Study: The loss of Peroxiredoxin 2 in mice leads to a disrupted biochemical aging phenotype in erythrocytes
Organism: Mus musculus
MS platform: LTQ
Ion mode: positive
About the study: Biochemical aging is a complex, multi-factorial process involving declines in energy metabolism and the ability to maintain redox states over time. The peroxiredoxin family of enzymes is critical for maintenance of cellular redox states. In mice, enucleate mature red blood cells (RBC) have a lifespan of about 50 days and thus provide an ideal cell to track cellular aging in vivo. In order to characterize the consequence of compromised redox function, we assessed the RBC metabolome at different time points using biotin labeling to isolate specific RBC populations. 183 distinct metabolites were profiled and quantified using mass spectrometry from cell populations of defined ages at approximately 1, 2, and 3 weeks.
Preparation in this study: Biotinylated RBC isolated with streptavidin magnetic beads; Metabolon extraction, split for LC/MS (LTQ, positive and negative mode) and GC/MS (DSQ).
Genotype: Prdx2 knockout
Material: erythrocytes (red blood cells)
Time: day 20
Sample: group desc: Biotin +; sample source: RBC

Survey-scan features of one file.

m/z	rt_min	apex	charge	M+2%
401.4	6.20	1.8e5	1	17
338.3	6.20	1.3e5	-	-
166.1	6.20	9.3e4	-	-
302.6	6.20	8.0e4	-	-
413.1	6.20	7.0e4	-	-
200.9	6.21	1.1e5	-	-
666.2	6.21	9.0e4	1	-
811.5	6.21	7.1e4	-	-
830.7	6.22	1.3e5	-	-
186.9	6.22	9.3e4	-	-
439.2	6.22	6.5e4	-	-
208.0	6.22	8.7e4	-	-
307.0	6.22	8.1e4	-	-
354.2	6.23	8.9e5	1	-
180.1	6.23	2.2e5	-	-
833.6	6.23	1.0e5	-	-
390.5	6.23	7.0e4	-	-
423.0	6.24	5.7e5	1	10
359.3	6.24	1.2e5	-	-
478.0	6.24	7.2e4	-	-
853.5	6.24	5.1e5	1	19
435.6	6.24	4.5e5	-	-
831.5	6.24	8.6e4	1	-
419.0	6.25	1.9e6	1	6
856.8	6.25	1.7e5	1	-
101.2	6.25	1.2e5	-	-
859.2	6.25	1.0e5	1	-
441.3	6.25	9.8e4	1	21
206.0	6.25	9.5e4	-	-
831.9	6.25	9.0e4	1	-
155.1	6.25	8.2e4	-	-
440.2	6.25	6.5e4	-	-
829.7	6.26	2.7e5	-	-
852.6	6.26	2.2e5	-	-
434.2	6.26	1.7e5	-	-
806.5	6.26	1.1e5	-	-
433.3	6.26	9.9e4	-	-
162.9	6.26	7.5e4	-	-
764.3	6.26	2.2e5	1	18
174.1	6.26	7.2e4	-	-
435.2	6.27	4.9e5	-	-
636.2	6.27	3.0e5	1	9
610.1	6.27	2.5e5	-	-
851.7	6.27	7.2e4	-	-
164.9	6.28	4.1e5	-	-
196.8	6.28	2.2e5	-	-
635.6	6.28	1.1e5	-	-
167.0	6.28	1.3e5	-	-
804.9	6.29	1.0e5	1	-
208.9	6.30	7.3e4	-	-
205.1	6.32	1.7e5	-	-
198.0	6.32	1.9e5	-	-
204.1	6.32	1.0e5	-	-
203.0	6.32	7.4e4	-	-
246.1	6.33	8.5e4	-	-
172.1	6.34	7.2e4	-	-
354.2	6.34	5.2e5	-	-
336.8	6.34	1.5e5	-	-
411.4	6.34	1.5e5	-	-
234.1	6.34	7.8e4	-	-
279.1	6.34	7.2e4	-	-
202.0	6.35	8.1e4	-	-
124.1	6.35	6.9e4	-	-
324.3	6.36	1.5e5	-	-
195.2	6.39	1.7e5	-	-
135.1	6.39	1.7e5	-	-
130.2	6.39	6.7e4	-	-
185.1	6.40	7.9e4	-	-
168.1	6.42	8.5e4	-	-
186.1	6.44	8.1e4	-	-
195.8	6.45	7.8e5	-	-
164.0	6.45	1.8e5	-	-
151.1	6.47	2.3e5	-	-
182.1	6.47	1.2e5	-	-
169.1	6.47	1.2e5	-	-
150.1	6.47	9.9e4	-	-
152.1	6.47	8.8e4	-	-
136.2	6.47	6.6e4	-	-
209.8	6.59	8.9e4	-	-
394.4	6.70	6.9e4	-	-
